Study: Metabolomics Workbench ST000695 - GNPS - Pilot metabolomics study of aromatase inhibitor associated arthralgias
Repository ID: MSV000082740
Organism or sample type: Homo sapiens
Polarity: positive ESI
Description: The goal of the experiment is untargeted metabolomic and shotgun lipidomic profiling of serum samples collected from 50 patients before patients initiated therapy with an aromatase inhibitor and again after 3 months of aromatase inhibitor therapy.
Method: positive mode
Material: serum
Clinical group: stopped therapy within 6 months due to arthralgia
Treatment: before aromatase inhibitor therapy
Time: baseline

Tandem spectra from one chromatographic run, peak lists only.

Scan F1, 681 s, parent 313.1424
**LARGE [above 33% of base peak]** 91.0562 149.0243
**MEDIUM [8-33%]** 205.0754 205.0889 269.0300 296.1918
**SMALL [below 8%]** 59.0639 267.2459 296.2042 296.2368

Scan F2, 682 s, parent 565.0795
**LARGE [above 33% of base peak]** 371.0533
**MEDIUM [8-33%]** 195.0360 329.0098 565.0876
**SMALL [below 8%]** 268.9502 311.0051

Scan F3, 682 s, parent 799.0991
**LARGE [above 33% of base peak]** 217.0185 411.0453
**MEDIUM [8-33%]** 605.0732
**SMALL [below 8%]** 587.0600

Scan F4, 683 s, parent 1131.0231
**LARGE [above 33% of base peak]** 1131.0182
**MEDIUM [8-33%]** 577.5195 831.7401 857.7606
**SMALL [below 8%]** 522.3535 549.4840 551.5024 575.5023 579.5334 601.5121 603.5266 605.5367 605.5647 829.7215 833.7369 833.7728 1113.9945

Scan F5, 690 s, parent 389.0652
**LARGE [above 33% of base peak]** 195.0359
**MEDIUM [8-33%]** 116.9678 371.0536
**SMALL [below 8%]** 389.0650

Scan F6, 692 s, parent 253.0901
**LARGE [above 33% of base peak]** 59.0632 116.9683 195.0364
**MEDIUM [8-33%]** 253.0896
**SMALL [below 8%]** 134.9794

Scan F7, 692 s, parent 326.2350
**LARGE [above 33% of base peak]** 308.2223 309.2272 326.2312
**MEDIUM [8-33%]** 59.0511 116.9724 117.0924 149.1017 175.1355 181.0183 215.1827 233.1925 240.1591 251.1973 251.2111 308.2474 309.1953
**SMALL [below 8%]** 59.0583 76.0373 109.0998 121.1027 131.0883 139.1132 149.1291 159.1162 209.1261 265.9872 266.1058 308.1446

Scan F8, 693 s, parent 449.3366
**LARGE [above 33% of base peak]** 59.0634 195.0343 449.3328
**MEDIUM [8-33%]** 116.9710 196.0336 254.0844 432.3038
**SMALL [below 8%]** 60.0653 197.0403 232.9905 253.0867 254.9805 255.1476 344.9049 361.0505 364.1801 369.2978 389.0168 389.1712 389.2018 406.9320

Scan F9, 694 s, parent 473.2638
**LARGE [above 33% of base peak]** 195.0357 237.0821 473.2628
**MEDIUM [8-33%]** 59.0624 116.9688 279.0952
**SMALL [below 8%]** 134.9784 412.9660

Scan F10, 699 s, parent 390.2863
**LARGE [above 33% of base peak]** 116.9678 195.0357 196.0389 372.0565
**MEDIUM [8-33%]** 117.9712 354.2628
**SMALL [below 8%]** 134.9781 279.2324 355.2864 372.2746 373.3134

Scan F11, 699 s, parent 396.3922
**LARGE [above 33% of base peak]** 59.0629 149.0235 396.3973
**MEDIUM [8-33%]** 101.0599 249.0702 268.1999 325.2213 343.2323 378.1849 379.2076 379.2286 379.2478 379.2662
**SMALL [below 8%]** 113.1348 250.1913 261.1617 338.1959 351.2398 361.2217

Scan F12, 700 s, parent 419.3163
**LARGE [above 33% of base peak]** 149.0248 195.0321 275.1643 384.3116
**MEDIUM [8-33%]** 59.0657 71.0885 85.1031 123.1121 127.1474 183.1942 217.0153 293.1724 298.9460 314.9907 337.1057 358.9389 359.0257 360.3333 402.3384 402.3544
**SMALL [below 8%]** 57.0699 89.0676 119.0882 225.1110 299.0179 314.9781 315.0101 378.2210

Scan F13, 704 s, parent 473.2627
**LARGE [above 33% of base peak]** 195.0350 237.0821 473.2633
**MEDIUM [8-33%]** 59.0626 116.9679 279.0912
**SMALL [below 8%]** 388.2047 412.9655

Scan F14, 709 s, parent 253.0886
**LARGE [above 33% of base peak]** 59.0633 116.9686 195.0365
**MEDIUM [8-33%]** 253.0899
**SMALL [below 8%]** 134.9791

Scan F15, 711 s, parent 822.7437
**LARGE [above 33% of base peak]** 549.4882 822.7526
**MEDIUM [8-33%]** 523.4727 551.5040 577.5199
**SMALL [below 8%]** 535.4685 537.4905 563.4993

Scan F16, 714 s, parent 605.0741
**LARGE [above 33% of base peak]** 217.0178 411.0468
**MEDIUM [8-33%]** 605.0758

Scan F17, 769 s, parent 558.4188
**LARGE [above 33% of base peak]** 558.4210
**MEDIUM [8-33%]** 175.1329 523.4731 541.3976
**SMALL [below 8%]** 59.0513 117.0909 195.0368 217.0182 233.1716 285.2443 291.2162 299.2637 313.2730 349.2540 364.2047 388.2130 454.1472 462.9841 475.0247 498.1165 498.1622 498.2095

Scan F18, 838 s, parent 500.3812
**LARGE [above 33% of base peak]** 483.3526 500.3782
**MEDIUM [8-33%]** 440.1517 483.4406
**SMALL [below 8%]** 59.0516 117.0913 175.1324 195.0372 233.1720 441.9828

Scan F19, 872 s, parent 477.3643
**LARGE [above 33% of base peak]** 59.0618 195.0349 477.3659
**MEDIUM [8-33%]** 283.2222 314.9769 363.3084 372.9919 392.1592 416.9513 416.9789 417.0449 442.3235 460.2775
**SMALL [below 8%]** 116.9692 238.9940 283.1108 334.9513 380.3353 390.9988 417.0171 417.0651 460.2904

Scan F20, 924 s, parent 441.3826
**LARGE [above 33% of base peak]** 59.0635 153.0043 321.2054 364.1924 378.1843 381.0085 383.3073 424.2651
**MEDIUM [8-33%]** 87.0439 115.0752 195.0328 259.0659 299.0052 337.0042 356.1723 356.2029 364.2081 380.9881 406.2739 424.1577 424.3438
**SMALL [below 8%]** 116.9670 217.0246 381.2278

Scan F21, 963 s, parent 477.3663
**LARGE [above 33% of base peak]** 59.0625 195.0352 416.9788 442.3316 477.3716
**MEDIUM [8-33%]** 201.0440 217.0184 283.2193 314.9803 363.3034 390.9972 417.0511 417.1653 417.2258
**SMALL [below 8%]** 116.9662 221.0430 223.0287 237.0831 238.9971 261.1072 334.9472 416.9572

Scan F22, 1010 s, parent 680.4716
**LARGE [above 33% of base peak]** 663.4543
**MEDIUM [8-33%]** 495.2663 551.3303 607.3904 680.4685

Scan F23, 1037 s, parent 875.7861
**LARGE [above 33% of base peak]** 875.7895
**MEDIUM [8-33%]** 575.5043 576.5048 578.5261 602.5216
**SMALL [below 8%]** 59.0627 577.5188 601.5182

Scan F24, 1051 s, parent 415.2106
**LARGE [above 33% of base peak]** 415.2074
**MEDIUM [8-33%]** 119.0858 195.0346
**SMALL [below 8%]** 59.0644 118.9814 217.0164 221.0535 221.0922 232.9915 234.9883 280.9601 295.0101 295.1919 303.0839 312.9633 313.9689 315.0026 332.9617 339.1937 354.9849 355.1045 356.9257 357.1412 369.2294 397.3011 397.3325 398.2300 398.3218

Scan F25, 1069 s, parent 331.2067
**LARGE [above 33% of base peak]** 273.0138 331.2094
**MEDIUM [8-33%]** 91.0551 116.9678 149.0218 270.9490 314.1469
**SMALL [below 8%]** 92.0576 150.0258 206.0910 254.9998 312.9736

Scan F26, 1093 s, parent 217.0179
**LARGE [above 33% of base peak]** 217.0180
**MEDIUM [8-33%]** 98.9763 111.0446 155.0697 173.0810 175.9854
**SMALL [below 8%]** 55.0571 59.0629 83.0506 87.0442 98.9589 101.0601 113.0599 113.9847 115.9632 116.9479 127.0806 130.9082 133.9740 134.9538 137.0576 157.0163 157.9699 158.0127 193.9940 199.0974 200.0933 200.1129
